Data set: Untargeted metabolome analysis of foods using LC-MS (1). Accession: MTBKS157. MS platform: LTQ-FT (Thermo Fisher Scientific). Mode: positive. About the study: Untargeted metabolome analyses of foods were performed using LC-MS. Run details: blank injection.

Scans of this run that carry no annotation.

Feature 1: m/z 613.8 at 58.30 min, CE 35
| m/z | rel. int. |
|---|---|
| 531.5 | 999 |
| 569.3 | 750 |
| 557.0 | 490 |
| 578.0 | 488 |
| 596.4 | 357 |
| 438.2 | 117 |
| 567.4 | 90 |
| 534.8 | 66 |

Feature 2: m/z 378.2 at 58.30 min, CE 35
| m/z | rel. int. |
|---|---|
| 363.5 | 999 |
| 360.0 | 880 |
| 342.7 | 795 |
| 361.4 | 726 |
| 222.8 | 721 |
| 161.2 | 640 |
| 149.1 | 639 |
| 135.1 | 613 |
| 147.0 | 599 |
| 332.2 | 585 |

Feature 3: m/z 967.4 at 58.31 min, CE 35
| m/z | rel. int. |
|---|---|
| 881.2 | 999 |
| 967.5 | 724 |
| 949.0 | 348 |
| 341.0 | 194 |

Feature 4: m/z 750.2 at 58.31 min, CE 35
| m/z | rel. int. |
|---|---|
| 732.2 | 999 |
| 689.5 | 781 |
| 282.7 | 540 |
| 710.6 | 512 |
| 539.9 | 168 |

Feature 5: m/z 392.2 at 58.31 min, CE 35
| m/z | rel. int. |
|---|---|
| 374.5 | 999 |
| 149.1 | 675 |
| 178.9 | 354 |
| 279.8 | 321 |
| 333.9 | 318 |
| 325.2 | 317 |
| 153.4 | 271 |
| 375.2 | 269 |
| 188.9 | 260 |
| 361.1 | 224 |

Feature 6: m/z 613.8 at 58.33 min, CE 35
| m/z | rel. int. |
|---|---|
| 555.0 | 999 |
| 525.3 | 675 |
| 550.1 | 589 |
| 380.2 | 533 |
| 329.2 | 533 |
| 567.7 | 411 |
| 560.2 | 347 |
| 267.2 | 335 |
| 452.4 | 318 |
| 309.2 | 216 |

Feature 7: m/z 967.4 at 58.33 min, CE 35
| m/z | rel. int. |
|---|---|
| 935.5 | 999 |
| 953.6 | 770 |
| 665.7 | 599 |
| 757.5 | 375 |
| 508.4 | 259 |
| 893.8 | 142 |
| 362.6 | 140 |

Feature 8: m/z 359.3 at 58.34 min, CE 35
| m/z | rel. int. |
|---|---|
| 343.0 | 999 |
| 342.2 | 673 |
| 289.4 | 474 |
| 211.0 | 458 |
| 324.7 | 305 |
| 314.2 | 294 |
| 329.1 | 248 |
| 293.3 | 239 |
| 350.9 | 233 |
| 193.1 | 200 |

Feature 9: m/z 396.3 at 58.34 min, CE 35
| m/z | rel. int. |
|---|---|
| 365.6 | 999 |
| 378.4 | 837 |
| 353.4 | 832 |
| 379.4 | 631 |
| 332.8 | 565 |
| 214.8 | 374 |
| 349.9 | 366 |
| 354.9 | 352 |
| 347.0 | 208 |
| 227.3 | 149 |

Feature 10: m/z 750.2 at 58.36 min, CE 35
| m/z | rel. int. |
|---|---|
| 205.2 | 999 |
| 507.2 | 795 |
| 689.0 | 789 |
| 732.3 | 581 |
| 712.3 | 176 |
| 370.2 | 176 |

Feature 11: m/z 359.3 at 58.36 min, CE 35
| m/z | rel. int. |
|---|---|
| 341.3 | 999 |
| 349.6 | 178 |
| 255.2 | 137 |
| 310.2 | 111 |
| 315.2 | 94 |
| 211.2 | 92 |
| 265.5 | 82 |
| 245.3 | 67 |
| 122.2 | 63 |
| 342.1 | 35 |

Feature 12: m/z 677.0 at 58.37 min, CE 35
| m/z | rel. int. |
|---|---|
| 263.1 | 999 |
| 435.6 | 421 |

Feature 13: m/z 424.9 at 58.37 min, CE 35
| m/z | rel. int. |
|---|---|
| 407.2 | 999 |
| 365.5 | 781 |
| 317.2 | 410 |
| 361.9 | 393 |
| 299.4 | 366 |
| 382.3 | 360 |
| 406.2 | 304 |
| 367.6 | 285 |
| 327.3 | 283 |
| 209.0 | 230 |

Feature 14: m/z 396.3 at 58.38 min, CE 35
| m/z | rel. int. |
|---|---|
| 378.2 | 999 |
| 379.2 | 468 |
| 361.2 | 369 |
| 249.8 | 308 |
| 147.3 | 302 |
| 278.9 | 302 |
| 152.9 | 265 |
| 339.5 | 182 |
| 355.5 | 177 |
| 322.5 | 160 |

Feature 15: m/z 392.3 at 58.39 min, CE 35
| m/z | rel. int. |
|---|---|
| 280.0 | 999 |
| 167.0 | 620 |
| 374.2 | 579 |
| 187.2 | 569 |
| 356.2 | 541 |
| 149.1 | 469 |
| 278.9 | 457 |
| 219.3 | 376 |
| 171.1 | 333 |
| 227.4 | 322 |

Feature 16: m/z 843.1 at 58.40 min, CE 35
| m/z | rel. int. |
|---|---|
| 651.1 | 999 |
| 401.9 | 583 |
| 587.2 | 278 |

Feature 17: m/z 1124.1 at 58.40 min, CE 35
| m/z | rel. int. |
|---|---|
| 892.4 | 999 |
| 1104.8 | 793 |
| 880.1 | 571 |
| 873.0 | 357 |
| 615.1 | 231 |

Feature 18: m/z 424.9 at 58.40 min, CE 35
| m/z | rel. int. |
|---|---|
| 411.7 | 999 |
| 367.3 | 732 |
| 407.6 | 678 |
| 267.4 | 612 |
| 350.4 | 264 |

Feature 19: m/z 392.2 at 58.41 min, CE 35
| m/z | rel. int. |
|---|---|
| 167.0 | 999 |
| 373.9 | 852 |
| 280.0 | 492 |
| 325.3 | 486 |
| 183.4 | 482 |
| 260.3 | 263 |
| 149.2 | 258 |
| 202.9 | 223 |
| 185.4 | 209 |
| 278.8 | 205 |

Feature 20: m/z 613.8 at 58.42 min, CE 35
| m/z | rel. int. |
|---|---|
| 595.5 | 999 |
| 596.8 | 547 |
| 311.4 | 491 |
| 553.3 | 452 |
| 597.7 | 430 |
| 265.3 | 297 |
| 567.9 | 261 |
| 554.8 | 238 |
| 372.5 | 223 |
| 237.1 | 162 |

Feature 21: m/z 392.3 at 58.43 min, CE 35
| m/z | rel. int. |
|---|---|
| 374.4 | 999 |
| 148.9 | 936 |
| 167.0 | 743 |
| 279.2 | 669 |
| 375.1 | 430 |
| 167.9 | 377 |
| 279.8 | 349 |
| 260.1 | 284 |
| 325.8 | 248 |
| 343.3 | 236 |

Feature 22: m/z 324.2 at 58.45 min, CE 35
| m/z | rel. int. |
|---|---|
| 268.2 | 999 |
| 212.2 | 32 |
| 306.1 | 11 |

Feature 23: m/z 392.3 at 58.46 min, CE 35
| m/z | rel. int. |
|---|---|
| 148.9 | 999 |
| 280.1 | 664 |
| 374.7 | 533 |
| 356.9 | 485 |
| 343.0 | 311 |
| 149.9 | 284 |
| 279.0 | 260 |
| 168.1 | 240 |
| 325.4 | 167 |
| 377.4 | 161 |

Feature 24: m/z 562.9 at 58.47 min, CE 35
| m/z | rel. int. |
|---|---|
| 554.7 | 999 |
| 427.4 | 431 |
| 545.2 | 349 |
| 526.9 | 319 |
| 528.3 | 250 |
| 475.2 | 164 |
| 492.4 | 157 |
| 546.5 | 139 |
| 309.3 | 95 |

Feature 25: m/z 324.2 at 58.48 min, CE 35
| m/z | rel. int. |
|---|---|
| 268.2 | 999 |
| 212.2 | 12 |

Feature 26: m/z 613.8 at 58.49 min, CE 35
| m/z | rel. int. |
|---|---|
| 595.2 | 999 |
| 381.1 | 276 |
| 596.3 | 199 |
| 560.3 | 198 |
| 457.0 | 188 |
| 335.5 | 127 |
| 590.6 | 114 |
| 550.0 | 111 |
| 577.2 | 92 |
| 218.9 | 88 |

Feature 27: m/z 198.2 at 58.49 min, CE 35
| m/z | rel. int. |
|---|---|
| 83.1 | 999 |
| 96.9 | 873 |
| 107.0 | 684 |
| 125.0 | 484 |
| 163.2 | 473 |
| 93.0 | 365 |
| 95.0 | 330 |
| 70.9 | 301 |
| 128.1 | 298 |
| 180.1 | 277 |

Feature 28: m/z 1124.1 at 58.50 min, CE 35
| m/z | rel. int. |
|---|---|
| 991.3 | 999 |
| 959.7 | 569 |
| 1124.0 | 401 |
| 344.8 | 400 |

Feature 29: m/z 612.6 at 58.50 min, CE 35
| m/z | rel. int. |
|---|---|
| 594.4 | 999 |
| 563.6 | 691 |
| 595.1 | 619 |
| 528.1 | 547 |
| 555.6 | 373 |
| 353.3 | 363 |
| 281.0 | 277 |
| 357.2 | 238 |
| 567.7 | 238 |
| 593.1 | 166 |

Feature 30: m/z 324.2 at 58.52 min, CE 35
| m/z | rel. int. |
|---|---|
| 268.1 | 999 |
| 212.1 | 32 |
| 306.1 | 17 |

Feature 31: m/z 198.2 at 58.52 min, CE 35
| m/z | rel. int. |
|---|---|
| 121.0 | 999 |
| 96.9 | 915 |
| 110.9 | 912 |
| 83.0 | 763 |
| 156.1 | 577 |
| 100.0 | 488 |
| 86.1 | 483 |
| 163.2 | 451 |
| 142.3 | 393 |
| 160.6 | 370 |

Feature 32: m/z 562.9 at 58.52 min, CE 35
| m/z | rel. int. |
|---|---|
| 384.8 | 999 |
| 391.1 | 678 |
| 379.1 | 532 |
| 216.0 | 238 |

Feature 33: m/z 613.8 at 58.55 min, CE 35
| m/z | rel. int. |
|---|---|
| 567.2 | 999 |
| 572.6 | 967 |
| 595.2 | 867 |
| 596.2 | 488 |
| 593.2 | 440 |
| 534.3 | 383 |
| 604.5 | 326 |
| 551.2 | 230 |
| 404.2 | 225 |
| 453.7 | 220 |

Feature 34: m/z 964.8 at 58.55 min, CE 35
| m/z | rel. int. |
|---|---|
| 935.5 | 999 |
| 853.1 | 521 |

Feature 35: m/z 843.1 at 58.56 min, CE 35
| m/z | rel. int. |
|---|---|
| 824.8 | 999 |
| 748.2 | 784 |
| 742.6 | 334 |
| 434.0 | 304 |
| 662.4 | 277 |
| 789.3 | 147 |

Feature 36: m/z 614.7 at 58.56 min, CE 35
| m/z | rel. int. |
|---|---|
| 336.0 | 999 |
| 354.3 | 738 |
| 297.2 | 483 |
| 185.1 | 262 |
| 568.5 | 239 |
| 577.9 | 213 |

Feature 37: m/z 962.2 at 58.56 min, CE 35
| m/z | rel. int. |
|---|---|
| 916.2 | 999 |
| 953.1 | 801 |
| 922.5 | 532 |
| 898.9 | 331 |

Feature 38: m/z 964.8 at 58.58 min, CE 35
| m/z | rel. int. |
|---|---|
| 868.3 | 999 |
| 306.0 | 336 |

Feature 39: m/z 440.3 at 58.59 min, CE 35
| m/z | rel. int. |
|---|---|
| 422.5 | 999 |
| 394.3 | 827 |
| 147.0 | 405 |
| 210.9 | 391 |
| 323.3 | 369 |
| 375.3 | 366 |
| 311.4 | 348 |
| 373.9 | 322 |
| 423.5 | 232 |
| 294.7 | 226 |

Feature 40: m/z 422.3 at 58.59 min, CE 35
| m/z | rel. int. |
|---|---|
| 387.0 | 999 |
| 405.1 | 899 |
| 353.7 | 492 |
| 391.4 | 435 |
| 337.1 | 406 |
| 237.2 | 365 |
| 395.0 | 350 |
| 373.3 | 334 |
| 326.5 | 332 |
| 316.1 | 295 |

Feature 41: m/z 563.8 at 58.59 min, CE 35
| m/z | rel. int. |
|---|---|
| 545.8 | 999 |
| 373.3 | 317 |
| 329.4 | 294 |
| 254.8 | 268 |
| 214.4 | 258 |
| 313.5 | 215 |
| 370.8 | 84 |

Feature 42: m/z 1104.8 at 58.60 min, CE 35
| m/z | rel. int. |
|---|---|
| 991.7 | 999 |

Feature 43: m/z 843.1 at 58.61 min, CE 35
| m/z | rel. int. |
|---|---|
| 790.6 | 999 |
| 804.4 | 353 |
| 779.5 | 118 |

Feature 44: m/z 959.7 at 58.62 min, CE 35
| m/z | rel. int. |
|---|---|
| 939.1 | 999 |
| 950.3 | 441 |
| 941.1 | 431 |
| 918.5 | 385 |
| 574.0 | 226 |
| 815.8 | 176 |
| 681.2 | 115 |

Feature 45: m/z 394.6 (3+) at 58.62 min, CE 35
| m/z | rel. int. |
|---|---|
| 135.0 | 999 |
| 377.2 | 845 |
| 334.4 | 699 |
| 376.3 | 591 |
| 220.4 | 416 |
| 678.7 | 410 |
| 279.0 | 400 |
| 266.2 | 399 |
| 331.2 | 321 |
| 136.1 | 270 |

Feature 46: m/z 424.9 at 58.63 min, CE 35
| m/z | rel. int. |
|---|---|
| 225.3 | 999 |
| 201.1 | 872 |
| 407.3 | 870 |
| 339.3 | 782 |
| 202.2 | 568 |
| 251.0 | 554 |
| 376.4 | 515 |
| 323.1 | 474 |
| 406.2 | 404 |
| 327.0 | 210 |

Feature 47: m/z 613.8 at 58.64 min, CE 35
| m/z | rel. int. |
|---|---|
| 596.4 | 999 |
| 595.2 | 548 |
| 597.1 | 407 |
| 455.1 | 336 |
| 369.3 | 277 |
| 399.1 | 252 |
| 516.7 | 239 |
| 351.2 | 193 |
| 594.1 | 158 |
| 578.3 | 107 |

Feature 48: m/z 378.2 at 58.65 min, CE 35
| m/z | rel. int. |
|---|---|
| 347.4 | 999 |
| 321.5 | 863 |
| 148.8 | 852 |
| 329.3 | 778 |
| 361.0 | 769 |
| 175.2 | 684 |
| 223.4 | 665 |
| 215.1 | 619 |
| 221.2 | 547 |
| 203.1 | 475 |

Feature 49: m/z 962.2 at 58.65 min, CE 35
| m/z | rel. int. |
|---|---|
| 807.7 | 999 |

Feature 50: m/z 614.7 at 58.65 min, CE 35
| m/z | rel. int. |
|---|---|
| 545.0 | 999 |
| 520.2 | 777 |
| 497.2 | 652 |
| 431.2 | 572 |
| 599.2 | 522 |
| 613.1 | 497 |
| 472.8 | 492 |
| 375.3 | 230 |

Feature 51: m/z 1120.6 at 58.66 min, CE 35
| m/z | rel. int. |
|---|---|
| 820.0 | 999 |
| 878.4 | 383 |
| 400.9 | 376 |
| 830.6 | 220 |
| 1034.5 | 107 |
| 519.1 | 106 |

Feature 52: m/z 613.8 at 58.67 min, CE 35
| m/z | rel. int. |
|---|---|
| 401.1 | 999 |
| 595.5 | 556 |
| 323.2 | 360 |
| 461.1 | 339 |
| 427.3 | 268 |
| 567.2 | 252 |
| 339.6 | 212 |
| 458.6 | 193 |
| 545.8 | 181 |
| 429.3 | 150 |

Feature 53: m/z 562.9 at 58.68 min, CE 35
| m/z | rel. int. |
|---|---|
| 526.3 | 999 |
| 499.3 | 945 |
| 544.1 | 753 |
| 306.9 | 251 |
| 544.8 | 156 |

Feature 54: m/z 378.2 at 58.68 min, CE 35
| m/z | rel. int. |
|---|---|
| 360.2 | 999 |
| 361.0 | 911 |
| 199.0 | 772 |
| 144.9 | 729 |
| 336.9 | 457 |
| 258.6 | 429 |
| 291.3 | 397 |
| 342.9 | 385 |
| 288.2 | 381 |
| 346.9 | 343 |

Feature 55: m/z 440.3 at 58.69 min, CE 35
| m/z | rel. int. |
|---|---|
| 422.3 | 999 |
| 430.0 | 587 |
| 205.1 | 501 |
| 293.4 | 332 |
| 238.5 | 315 |
| 404.8 | 264 |
| 399.0 | 234 |

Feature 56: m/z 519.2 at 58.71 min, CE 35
| m/z | rel. int. |
|---|---|
| 501.2 | 999 |
| 501.9 | 408 |
| 443.0 | 384 |
| 460.7 | 346 |
| 223.2 | 302 |
| 148.9 | 278 |
| 243.3 | 247 |
| 320.9 | 223 |

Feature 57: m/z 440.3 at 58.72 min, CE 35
| m/z | rel. int. |
|---|---|
| 404.8 | 999 |
| 422.1 | 648 |
| 423.2 | 335 |
| 394.1 | 333 |
| 362.5 | 314 |
| 296.1 | 294 |
| 402.6 | 222 |
| 307.4 | 200 |
| 380.3 | 192 |
| 232.8 | 182 |

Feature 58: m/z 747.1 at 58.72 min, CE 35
| m/z | rel. int. |
|---|---|
| 440.4 | 999 |
| 641.0 | 681 |
| 304.0 | 501 |
| 498.3 | 366 |
| 533.2 | 107 |

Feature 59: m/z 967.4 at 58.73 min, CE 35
| m/z | rel. int. |
|---|---|
| 967.3 | 999 |

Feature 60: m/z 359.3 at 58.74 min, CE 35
| m/z | rel. int. |
|---|---|
| 341.4 | 999 |
| 350.3 | 313 |
| 323.6 | 206 |
| 268.1 | 135 |
| 253.1 | 132 |
| 164.0 | 73 |
| 259.3 | 65 |
| 152.6 | 55 |
| 310.4 | 47 |
| 339.3 | 43 |

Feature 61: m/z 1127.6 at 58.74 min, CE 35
| m/z | rel. int. |
|---|---|
| 1080.9 | 999 |
| 516.1 | 715 |
| 992.6 | 648 |
| 1109.1 | 578 |
| 965.0 | 292 |

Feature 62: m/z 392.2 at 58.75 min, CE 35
| m/z | rel. int. |
|---|---|
| 280.2 | 999 |
| 348.0 | 540 |
| 362.2 | 377 |
| 184.8 | 315 |
| 261.7 | 296 |
| 153.1 | 222 |
| 328.8 | 203 |
| 141.1 | 186 |
| 192.9 | 178 |
| 125.1 | 140 |

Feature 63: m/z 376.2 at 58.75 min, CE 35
| m/z | rel. int. |
|---|---|
| 341.2 | 999 |
| 327.2 | 979 |
| 301.1 | 587 |
| 176.9 | 493 |
| 254.4 | 460 |
| 316.5 | 268 |
| 313.0 | 259 |
| 257.2 | 248 |
| 158.8 | 225 |
| 330.0 | 211 |

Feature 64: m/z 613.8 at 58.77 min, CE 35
| m/z | rel. int. |
|---|---|
| 569.2 | 999 |
| 605.2 | 712 |
| 587.1 | 576 |
| 573.2 | 251 |
| 613.7 | 175 |

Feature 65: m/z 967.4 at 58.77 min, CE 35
| m/z | rel. int. |
|---|---|
| 943.9 | 999 |
| 893.5 | 408 |
| 938.0 | 243 |
| 672.3 | 147 |
| 921.1 | 86 |

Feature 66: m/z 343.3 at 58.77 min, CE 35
| m/z | rel. int. |
|---|---|
| 325.2 | 999 |
| 307.3 | 141 |
| 303.0 | 120 |
| 171.2 | 110 |
| 309.1 | 96 |
| 122.9 | 96 |
| 223.0 | 91 |
| 165.2 | 59 |
| 151.2 | 49 |
| 144.9 | 43 |

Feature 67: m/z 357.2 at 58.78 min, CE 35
| m/z | rel. int. |
|---|---|
| 339.2 | 999 |
| 321.3 | 70 |
| 297.3 | 67 |
| 269.3 | 65 |
| 243.1 | 59 |
| 286.5 | 48 |
| 315.7 | 37 |
| 342.7 | 37 |
| 245.5 | 34 |
| 242.1 | 33 |

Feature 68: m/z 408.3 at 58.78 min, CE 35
| m/z | rel. int. |
|---|---|
| 290.1 | 999 |
| 395.8 | 910 |
| 373.6 | 867 |
| 391.2 | 830 |
| 215.2 | 441 |
| 322.5 | 422 |
| 390.2 | 271 |
| 362.3 | 238 |
| 155.0 | 190 |
| 192.4 | 172 |

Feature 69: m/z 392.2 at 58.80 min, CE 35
| m/z | rel. int. |
|---|---|
| 280.0 | 999 |
| 149.1 | 811 |
| 343.2 | 568 |
| 347.3 | 252 |
| 217.2 | 245 |
| 278.9 | 230 |
| 256.6 | 204 |
| 150.2 | 124 |
| 258.0 | 109 |
| 143.1 | 98 |

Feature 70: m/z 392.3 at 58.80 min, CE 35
| m/z | rel. int. |
|---|---|
| 148.9 | 999 |
| 150.1 | 466 |
| 167.0 | 451 |
| 279.1 | 395 |
| 343.1 | 359 |
| 357.2 | 314 |
| 375.1 | 233 |
| 283.3 | 227 |
| 280.0 | 223 |
| 261.8 | 174 |

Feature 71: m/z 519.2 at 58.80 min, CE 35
| m/z | rel. int. |
|---|---|
| 500.2 | 999 |
| 174.2 | 507 |
| 501.7 | 370 |
| 503.2 | 361 |

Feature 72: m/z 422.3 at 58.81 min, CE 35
| m/z | rel. int. |
|---|---|
| 369.0 | 999 |
| 386.8 | 936 |
| 391.1 | 865 |
| 351.4 | 561 |
| 315.3 | 515 |
| 337.2 | 496 |
| 252.0 | 376 |
| 279.1 | 362 |
| 349.5 | 326 |
| 413.5 | 324 |

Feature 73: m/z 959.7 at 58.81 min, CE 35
| m/z | rel. int. |
|---|---|
| 687.3 | 999 |
| 853.0 | 650 |
| 331.7 | 399 |

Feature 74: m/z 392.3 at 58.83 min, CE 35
| m/z | rel. int. |
|---|---|
| 374.5 | 999 |
| 149.0 | 683 |
| 279.9 | 556 |
| 167.0 | 514 |
| 260.3 | 372 |
| 279.2 | 357 |
| 201.1 | 348 |
| 161.0 | 232 |
| 261.5 | 217 |
| 361.2 | 190 |

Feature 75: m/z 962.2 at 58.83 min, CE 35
| m/z | rel. int. |
|---|---|
| 944.9 | 999 |
| 363.0 | 369 |

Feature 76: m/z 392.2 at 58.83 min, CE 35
| m/z | rel. int. |
|---|---|
| 355.6 | 999 |
| 374.2 | 935 |
| 149.1 | 916 |
| 342.8 | 624 |
| 243.0 | 376 |
| 374.9 | 328 |
| 122.8 | 320 |
| 167.3 | 304 |
| 140.7 | 278 |
| 371.7 | 259 |

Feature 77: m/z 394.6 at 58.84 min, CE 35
| m/z | rel. int. |
|---|---|
| 377.5 | 999 |
| 376.8 | 941 |
| 367.0 | 607 |
| 344.8 | 373 |
| 333.1 | 268 |
| 349.3 | 218 |
| 257.3 | 216 |
| 159.2 | 174 |
| 303.3 | 145 |
| 282.0 | 141 |

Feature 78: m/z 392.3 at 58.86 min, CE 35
| m/z | rel. int. |
|---|---|
| 149.0 | 999 |
| 167.2 | 820 |
| 156.4 | 738 |
| 280.0 | 709 |
| 298.6 | 646 |
| 343.0 | 597 |
| 347.0 | 544 |
| 355.7 | 480 |
| 314.9 | 445 |
| 361.3 | 364 |

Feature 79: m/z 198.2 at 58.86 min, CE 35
| m/z | rel. int. |
|---|---|
| 97.1 | 999 |
| 156.9 | 641 |
| 180.2 | 529 |
| 121.1 | 394 |
| 107.1 | 388 |
| 128.0 | 335 |
| 114.1 | 293 |
| 95.0 | 235 |
| 124.2 | 208 |
| 111.1 | 167 |

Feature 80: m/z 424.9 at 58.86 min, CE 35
| m/z | rel. int. |
|---|---|
| 231.1 | 999 |
| 407.2 | 650 |
| 382.5 | 492 |
| 378.4 | 455 |
| 375.6 | 411 |
| 330.7 | 350 |
| 379.4 | 269 |
| 263.1 | 229 |
| 340.2 | 218 |
| 370.9 | 183 |

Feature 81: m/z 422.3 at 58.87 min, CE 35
| m/z | rel. int. |
|---|---|
| 281.3 | 999 |
| 378.7 | 817 |
| 359.0 | 424 |
| 321.3 | 325 |
| 226.9 | 321 |
| 199.2 | 280 |
| 267.2 | 271 |
| 332.9 | 254 |
| 351.2 | 220 |
| 323.2 | 218 |

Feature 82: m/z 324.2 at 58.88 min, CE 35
| m/z | rel. int. |
|---|---|
| 268.2 | 999 |
| 212.1 | 33 |
| 240.1 | 18 |

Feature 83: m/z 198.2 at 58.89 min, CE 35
| m/z | rel. int. |
|---|---|
| 180.1 | 999 |
| 97.0 | 983 |
| 121.0 | 857 |
| 82.9 | 618 |
| 81.0 | 579 |
| 93.0 | 534 |
| 100.0 | 469 |
| 69.0 | 387 |
| 163.0 | 328 |
| 181.1 | 296 |

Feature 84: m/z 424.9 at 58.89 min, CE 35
| m/z | rel. int. |
|---|---|
| 407.2 | 999 |
| 406.3 | 825 |
| 211.3 | 380 |
| 395.8 | 320 |
| 337.7 | 280 |
| 420.2 | 250 |
| 279.0 | 204 |
| 274.1 | 138 |
| 255.9 | 138 |
| 367.2 | 118 |

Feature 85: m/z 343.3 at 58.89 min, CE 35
| m/z | rel. int. |
|---|---|
| 325.3 | 999 |
| 173.1 | 109 |
| 284.9 | 92 |
| 269.1 | 56 |
| 213.1 | 45 |
| 253.0 | 31 |
| 175.2 | 25 |
| 166.8 | 25 |

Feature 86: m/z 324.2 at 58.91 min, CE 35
| m/z | rel. int. |
|---|---|
| 268.2 | 999 |

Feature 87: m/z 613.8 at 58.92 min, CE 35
| m/z | rel. int. |
|---|---|
| 604.6 | 999 |
| 420.1 | 159 |
| 305.8 | 132 |
| 305.0 | 115 |

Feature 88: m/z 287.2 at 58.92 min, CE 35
| m/z | rel. int. |
|---|---|
| 269.0 | 999 |
| 278.7 | 392 |
| 78.2 | 271 |
| 117.2 | 218 |
| 240.7 | 170 |
| 287.1 | 139 |
| 239.3 | 109 |
| 243.5 | 73 |

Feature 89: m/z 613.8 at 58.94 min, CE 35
| m/z | rel. int. |
|---|---|
| 415.5 | 999 |
| 330.2 | 429 |

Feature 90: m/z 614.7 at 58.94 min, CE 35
| m/z | rel. int. |
|---|---|
| 557.6 | 999 |
| 496.5 | 910 |
| 597.1 | 724 |
| 598.9 | 459 |
| 562.1 | 243 |

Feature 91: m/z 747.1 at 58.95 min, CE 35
| m/z | rel. int. |
|---|---|
| 708.3 | 999 |
| 731.0 | 522 |
| 272.3 | 495 |

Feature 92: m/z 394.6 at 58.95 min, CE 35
| m/z | rel. int. |
|---|---|
| 283.4 | 999 |
| 377.3 | 898 |
| 353.1 | 642 |
| 345.5 | 545 |
| 376.5 | 357 |
| 337.2 | 348 |
| 271.2 | 259 |
| 112.8 | 252 |
| 317.1 | 152 |
| 359.1 | 139 |

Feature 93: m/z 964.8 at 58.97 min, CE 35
| m/z | rel. int. |
|---|---|
| 889.7 | 999 |
| 899.6 | 224 |
| 383.5 | 202 |
| 267.0 | 161 |
| 751.1 | 143 |

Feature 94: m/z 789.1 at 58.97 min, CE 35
| m/z | rel. int. |
|---|---|
| 480.7 | 999 |

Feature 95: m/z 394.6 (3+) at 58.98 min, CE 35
| m/z | rel. int. |
|---|---|
| 376.5 | 999 |
| 377.4 | 994 |
| 273.1 | 299 |
| 167.0 | 200 |
| 358.9 | 200 |
| 334.1 | 170 |
| 133.0 | 152 |
| 349.2 | 143 |
| 828.7 | 138 |
| 313.5 | 134 |

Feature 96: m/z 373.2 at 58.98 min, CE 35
| m/z | rel. int. |
|---|---|
| 355.1 | 999 |
| 337.3 | 533 |
| 279.4 | 412 |
| 363.5 | 375 |
| 110.9 | 306 |
| 129.2 | 300 |
| 289.4 | 260 |
| 353.3 | 171 |
| 167.0 | 150 |
| 265.4 | 98 |

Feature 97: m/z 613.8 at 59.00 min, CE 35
| m/z | rel. int. |
|---|---|
| 581.6 | 999 |
| 353.4 | 411 |
| 510.1 | 354 |
| 595.2 | 348 |
| 548.0 | 258 |
| 596.5 | 245 |
| 567.5 | 192 |
| 358.2 | 180 |
| 415.6 | 152 |
| 439.4 | 92 |

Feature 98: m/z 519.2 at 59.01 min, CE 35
| m/z | rel. int. |
|---|---|
| 142.9 | 999 |
| 482.7 | 989 |
| 300.0 | 942 |
| 460.9 | 877 |
| 199.9 | 658 |
| 501.3 | 507 |
| 441.3 | 418 |

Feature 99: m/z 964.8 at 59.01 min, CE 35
| m/z | rel. int. |
|---|---|
| 633.2 | 999 |

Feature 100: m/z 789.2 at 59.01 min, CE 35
| m/z | rel. int. |
|---|---|
| 524.8 | 999 |

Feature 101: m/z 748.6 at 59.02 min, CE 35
| m/z | rel. int. |
|---|---|
| 701.8 | 999 |
| 457.3 | 952 |
| 608.7 | 421 |

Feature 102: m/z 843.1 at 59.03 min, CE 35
| m/z | rel. int. |
|---|---|
| 441.6 | 999 |
| 823.9 | 967 |
| 808.7 | 305 |

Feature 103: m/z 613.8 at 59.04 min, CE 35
| m/z | rel. int. |
|---|---|
| 577.2 | 999 |
| 567.0 | 661 |
| 329.6 | 439 |
| 528.3 | 327 |
| 594.7 | 302 |
| 565.7 | 282 |
| 595.4 | 197 |
| 351.8 | 180 |

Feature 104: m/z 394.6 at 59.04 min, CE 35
| m/z | rel. int. |
|---|---|
| 377.3 | 999 |
| 376.0 | 919 |
| 307.2 | 581 |
| 348.3 | 455 |
| 341.4 | 316 |
| 333.0 | 237 |
| 159.0 | 235 |
| 334.1 | 229 |
| 349.2 | 149 |
| 319.2 | 138 |

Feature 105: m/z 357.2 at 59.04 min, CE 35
| m/z | rel. int. |
|---|---|
| 339.2 | 999 |
| 227.0 | 69 |
| 283.3 | 65 |
| 290.5 | 59 |
| 255.0 | 41 |
| 321.4 | 39 |
| 322.2 | 38 |
| 231.2 | 37 |
| 188.9 | 32 |
| 315.3 | 28 |

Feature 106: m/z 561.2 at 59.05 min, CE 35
| m/z | rel. int. |
|---|---|
| 543.4 | 999 |
| 544.2 | 458 |
| 559.5 | 389 |
| 486.3 | 330 |
| 497.4 | 324 |
| 465.3 | 290 |
| 206.4 | 274 |
| 515.5 | 247 |
| 356.5 | 229 |
| 532.1 | 229 |

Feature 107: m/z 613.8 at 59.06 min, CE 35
| m/z | rel. int. |
|---|---|
| 499.1 | 999 |
| 578.4 | 515 |
| 594.9 | 486 |
| 516.9 | 402 |
| 581.7 | 272 |
| 586.3 | 170 |
| 391.9 | 147 |
| 567.1 | 113 |

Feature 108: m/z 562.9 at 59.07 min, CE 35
| m/z | rel. int. |
|---|---|
| 517.2 | 999 |
| 489.4 | 473 |
| 470.4 | 468 |
| 205.0 | 292 |
| 167.4 | 236 |
| 304.1 | 236 |
| 400.6 | 203 |
| 337.1 | 136 |
| 544.3 | 101 |

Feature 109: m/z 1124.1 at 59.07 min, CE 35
| m/z | rel. int. |
|---|---|
| 1106.1 | 999 |
| 375.8 | 681 |

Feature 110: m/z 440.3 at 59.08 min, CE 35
| m/z | rel. int. |
|---|---|
| 422.4 | 999 |
| 409.4 | 892 |
| 311.6 | 768 |
| 340.3 | 619 |
| 386.7 | 327 |
| 271.2 | 312 |
| 368.1 | 241 |
| 187.0 | 134 |

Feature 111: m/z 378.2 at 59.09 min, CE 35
| m/z | rel. int. |
|---|---|
| 343.3 | 999 |
| 307.3 | 643 |
| 347.1 | 441 |
| 325.1 | 390 |
| 167.1 | 377 |
| 311.4 | 357 |
| 314.9 | 341 |
| 318.4 | 318 |
| 360.7 | 305 |
| 151.3 | 292 |

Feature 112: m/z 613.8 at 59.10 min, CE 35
| m/z | rel. int. |
|---|---|
| 595.4 | 999 |
| 577.2 | 577 |
| 567.5 | 539 |
| 596.1 | 453 |
| 614.2 | 447 |
| 583.2 | 398 |
| 313.6 | 320 |
| 469.3 | 290 |
| 521.4 | 258 |
| 198.1 | 196 |

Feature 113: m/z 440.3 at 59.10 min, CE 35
| m/z | rel. int. |
|---|---|
| 399.1 | 999 |
| 422.1 | 714 |
| 328.1 | 396 |
| 253.4 | 380 |
| 296.3 | 377 |
| 366.0 | 373 |
| 408.3 | 332 |
| 405.2 | 297 |
| 352.9 | 227 |
| 371.5 | 224 |

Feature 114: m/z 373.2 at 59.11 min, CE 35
| m/z | rel. int. |
|---|---|
| 355.4 | 999 |
| 261.7 | 229 |
| 342.1 | 113 |
| 237.1 | 111 |
| 113.0 | 90 |

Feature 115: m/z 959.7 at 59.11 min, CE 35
| m/z | rel. int. |
|---|---|
| 847.3 | 999 |
| 901.3 | 248 |

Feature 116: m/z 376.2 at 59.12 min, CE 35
| m/z | rel. int. |
|---|---|
| 360.9 | 999 |
| 343.0 | 491 |
| 261.4 | 286 |
| 193.3 | 268 |
| 245.2 | 246 |
| 301.0 | 226 |
| 216.0 | 218 |
| 198.8 | 204 |
| 291.4 | 183 |
| 310.9 | 181 |

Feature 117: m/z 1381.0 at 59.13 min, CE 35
| m/z | rel. int. |
|---|---|
| 1107.3 | 999 |
| 893.2 | 192 |

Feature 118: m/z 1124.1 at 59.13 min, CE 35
| m/z | rel. int. |
|---|---|
| 778.0 | 999 |
| 923.1 | 383 |
